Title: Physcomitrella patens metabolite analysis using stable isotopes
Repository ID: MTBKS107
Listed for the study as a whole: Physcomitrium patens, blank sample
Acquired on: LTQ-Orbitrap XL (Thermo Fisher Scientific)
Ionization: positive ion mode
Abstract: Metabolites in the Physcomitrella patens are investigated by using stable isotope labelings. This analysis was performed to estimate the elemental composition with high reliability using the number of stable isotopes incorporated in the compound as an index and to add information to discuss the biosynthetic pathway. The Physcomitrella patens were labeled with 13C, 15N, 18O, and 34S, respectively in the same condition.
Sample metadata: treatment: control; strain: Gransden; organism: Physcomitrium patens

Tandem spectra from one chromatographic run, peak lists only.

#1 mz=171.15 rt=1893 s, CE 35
strong (>30%): 89.13
medium (5-30%): 72.14 153.13
weak (<5%): 129.40 130.16 143.04 162.11

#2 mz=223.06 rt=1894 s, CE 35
strong (>30%): 207.11
medium (5-30%): 209.15

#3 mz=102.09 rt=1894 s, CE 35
strong (>30%): 60.14 81.58 90.33
weak (<5%): 74.24

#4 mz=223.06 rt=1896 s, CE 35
strong (>30%): 207.08
medium (5-30%): 209.09

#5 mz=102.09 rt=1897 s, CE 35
strong (>30%): 60.14 81.67 90.36
weak (<5%): 74.24 102.04

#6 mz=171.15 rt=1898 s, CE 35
strong (>30%): 89.17
medium (5-30%): 72.13 153.17
weak (<5%): 130.07 143.14

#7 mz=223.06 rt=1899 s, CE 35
strong (>30%): 207.10
medium (5-30%): 209.00

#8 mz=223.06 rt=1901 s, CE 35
strong (>30%): 207.06
medium (5-30%): 208.09 209.04
weak (<5%): 183.00 205.13 210.00

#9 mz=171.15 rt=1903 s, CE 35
strong (>30%): 89.16
medium (5-30%): 72.14 130.08 153.07
weak (<5%): 129.33 150.20

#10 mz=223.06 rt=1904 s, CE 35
strong (>30%): 207.05
medium (5-30%): 208.09 209.03
weak (<5%): 183.07

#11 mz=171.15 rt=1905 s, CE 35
strong (>30%): 89.09
medium (5-30%): 72.13 130.05 153.14

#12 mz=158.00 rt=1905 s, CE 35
strong (>30%): 117.03
medium (5-30%): 107.02

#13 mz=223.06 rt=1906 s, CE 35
strong (>30%): 207.06
medium (5-30%): 208.05 209.05
weak (<5%): 183.02 205.19

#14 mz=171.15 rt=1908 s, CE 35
strong (>30%): 89.09
medium (5-30%): 72.11 153.14
weak (<5%): 130.07

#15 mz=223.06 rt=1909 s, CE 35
strong (>30%): 207.03
medium (5-30%): 208.08 209.06
weak (<5%): 182.88 205.11

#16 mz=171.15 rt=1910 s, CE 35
strong (>30%): 89.12
medium (5-30%): 72.10 153.11
weak (<5%): 130.09

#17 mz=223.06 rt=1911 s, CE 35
strong (>30%): 207.06
medium (5-30%): 208.12 209.02

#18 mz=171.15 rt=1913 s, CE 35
strong (>30%): 89.14
medium (5-30%): 72.18 153.21
weak (<5%): 73.18 130.04

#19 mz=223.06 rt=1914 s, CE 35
strong (>30%): 207.10
medium (5-30%): 208.14 209.05
weak (<5%): 183.00

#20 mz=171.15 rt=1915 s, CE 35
strong (>30%): 89.13
medium (5-30%): 72.22 153.25
weak (<5%): 130.07

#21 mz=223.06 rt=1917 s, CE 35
strong (>30%): 207.06
medium (5-30%): 208.06 209.08
weak (<5%): 183.10 210.04

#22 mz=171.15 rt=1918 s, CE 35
strong (>30%): 89.14
medium (5-30%): 72.21 153.17
weak (<5%): 129.20 130.08

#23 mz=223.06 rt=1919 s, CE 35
strong (>30%): 207.10
medium (5-30%): 208.09 209.00
weak (<5%): 183.01

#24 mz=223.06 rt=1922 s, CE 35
strong (>30%): 207.07
medium (5-30%): 208.14 209.04
weak (<5%): 183.06 205.16 210.10

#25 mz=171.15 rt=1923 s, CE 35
strong (>30%): 89.10
medium (5-30%): 72.10 153.17
weak (<5%): 129.18 130.15

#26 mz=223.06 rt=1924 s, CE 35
strong (>30%): 207.09
medium (5-30%): 208.04 209.05
weak (<5%): 183.00

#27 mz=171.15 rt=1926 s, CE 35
strong (>30%): 89.23
medium (5-30%): 72.14 130.16 153.28

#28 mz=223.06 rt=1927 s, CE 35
strong (>30%): 207.13
medium (5-30%): 208.12 209.06
weak (<5%): 182.88

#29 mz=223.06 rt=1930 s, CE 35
strong (>30%): 207.05
medium (5-30%): 208.10 209.05
weak (<5%): 183.04

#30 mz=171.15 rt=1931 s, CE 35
strong (>30%): 89.11
medium (5-30%): 72.19 130.15 153.22

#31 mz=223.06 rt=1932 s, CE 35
strong (>30%): 207.10
medium (5-30%): 208.14 209.03
weak (<5%): 183.07

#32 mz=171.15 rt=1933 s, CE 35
strong (>30%): 89.17
medium (5-30%): 72.23 129.99 153.12

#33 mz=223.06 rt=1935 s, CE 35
strong (>30%): 207.09
medium (5-30%): 208.07 209.03
weak (<5%): 182.87

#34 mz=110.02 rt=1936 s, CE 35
strong (>30%): 89.70
medium (5-30%): 98.46

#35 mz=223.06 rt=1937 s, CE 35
strong (>30%): 207.07
medium (5-30%): 208.11 209.03
weak (<5%): 183.05

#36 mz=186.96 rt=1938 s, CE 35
strong (>30%): 146.04
medium (5-30%): 97.06 115.02 125.05 129.05 143.02 163.92
weak (<5%): 88.16 142.13

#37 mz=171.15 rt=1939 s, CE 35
strong (>30%): 89.12
medium (5-30%): 72.17
weak (<5%): 130.06 153.15

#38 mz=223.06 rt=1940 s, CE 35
strong (>30%): 207.10
medium (5-30%): 208.15 209.05
weak (<5%): 183.09

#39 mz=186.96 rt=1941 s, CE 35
strong (>30%): 145.97
medium (5-30%): 97.08 114.99 125.05 129.03 143.02 163.87
weak (<5%): 88.18

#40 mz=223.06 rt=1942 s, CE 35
strong (>30%): 207.07
medium (5-30%): 208.07 209.05
weak (<5%): 183.08

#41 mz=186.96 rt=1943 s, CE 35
strong (>30%): 145.92
medium (5-30%): 97.07 115.01 125.00 128.97 142.90 163.88
weak (<5%): 138.05

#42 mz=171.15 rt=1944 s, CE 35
strong (>30%): 89.17
medium (5-30%): 72.24 153.21
weak (<5%): 130.12 143.12

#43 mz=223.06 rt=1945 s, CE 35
strong (>30%): 207.11
medium (5-30%): 208.08 209.04
weak (<5%): 183.08

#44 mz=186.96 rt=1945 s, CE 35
strong (>30%): 115.02 145.97
medium (5-30%): 97.06 124.99 129.07 142.92 163.93

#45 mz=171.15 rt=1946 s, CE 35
strong (>30%): 89.13
medium (5-30%): 72.16 150.02 153.19
weak (<5%): 130.06

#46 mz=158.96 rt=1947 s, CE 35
strong (>30%): 97.03
medium (5-30%): 115.08 117.03 117.98 129.05
weak (<5%): 101.07

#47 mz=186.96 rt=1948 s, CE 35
strong (>30%): 145.97
medium (5-30%): 97.09 115.00 125.01 128.95 143.02 163.84
weak (<5%): 142.04 146.98 169.10

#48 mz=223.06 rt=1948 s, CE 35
strong (>30%): 207.12
medium (5-30%): 209.01

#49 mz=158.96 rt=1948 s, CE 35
strong (>30%): 97.01
medium (5-30%): 114.96 118.02 129.00
weak (<5%): 100.99 117.10

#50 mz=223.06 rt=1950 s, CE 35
strong (>30%): 207.10
medium (5-30%): 208.13 209.08
weak (<5%): 182.87

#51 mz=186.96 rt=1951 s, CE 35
strong (>30%): 145.99
medium (5-30%): 97.07 114.98 125.02 129.05 143.11 163.93
weak (<5%): 142.17

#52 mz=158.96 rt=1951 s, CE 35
strong (>30%): 97.00
medium (5-30%): 115.06 117.98 128.94
weak (<5%): 101.10 117.01

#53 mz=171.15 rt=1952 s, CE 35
strong (>30%): 89.15
medium (5-30%): 72.17 149.94 153.12
weak (<5%): 130.18

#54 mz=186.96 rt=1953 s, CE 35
strong (>30%): 145.98
medium (5-30%): 97.04 115.07 124.98 128.99 143.03 164.00
weak (<5%): 126.09 142.19 147.01

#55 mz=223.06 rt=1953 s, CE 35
strong (>30%): 207.05
medium (5-30%): 209.11

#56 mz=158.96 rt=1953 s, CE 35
strong (>30%): 97.03
medium (5-30%): 114.98 118.03 129.06
weak (<5%): 101.11 117.00

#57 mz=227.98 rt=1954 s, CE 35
strong (>30%): 186.92
medium (5-30%): 207.23 209.15
weak (<5%): 191.25 210.23 211.14 218.83

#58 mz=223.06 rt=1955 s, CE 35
strong (>30%): 207.11
medium (5-30%): 208.12 209.08
weak (<5%): 183.09

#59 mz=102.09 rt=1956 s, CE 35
strong (>30%): 60.17 81.71 90.42
medium (5-30%): 74.17
weak (<5%): 101.96

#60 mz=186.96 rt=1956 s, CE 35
strong (>30%): 145.95
medium (5-30%): 97.06 115.04 125.03 129.05 142.99 163.99
weak (<5%): 88.14 138.10
